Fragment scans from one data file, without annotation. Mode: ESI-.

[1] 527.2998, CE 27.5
high: 527.3000. mid: 59.0138	112.4622. low: 50.7999	55.1779	57.3524	60.5005	69.2341	114.2916	116.6995	224.3073	242.8018.

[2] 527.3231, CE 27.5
high: 59.0138. low: 277.2176.

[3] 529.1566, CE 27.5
high: 529.1517. mid: 57.0345	59.0138	71.0138	73.0294	85.0294	99.0451	103.0401	113.0245	125.0244	134.0373	193.0506	249.0614	353.1090. low: 75.0086	99.0087	101.0239	175.0403.

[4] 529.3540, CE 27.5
high: 59.0138.

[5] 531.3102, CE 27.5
high: 121.1163	145.0116	145.8413	163.0980	164.0327	309.9423.

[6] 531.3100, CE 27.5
high: 294.1205	352.6615	354.3788	366.8732	380.1632	380.6937.

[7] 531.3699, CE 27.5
high: 59.0138.

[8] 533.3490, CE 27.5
high: 59.0138. low: 431.2650	533.3519.

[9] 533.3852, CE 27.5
high: 59.0138.

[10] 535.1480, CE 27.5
high: 116.9285. mid: 535.1499. low: 57.0345	96.9602	98.9559	99.0449	99.9257	115.9209	119.0500	163.0401	226.9655	373.0971	391.2354.

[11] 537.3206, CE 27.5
high: 537.3209. mid: 121.1202	211.1981	256.1845	312.3624.

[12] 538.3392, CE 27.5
high: 164.1781	165.8464	171.1354	397.0931	445.7639	446.6854.

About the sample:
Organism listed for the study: Astragalus membranaceus
Mass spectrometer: Q Exactive
Data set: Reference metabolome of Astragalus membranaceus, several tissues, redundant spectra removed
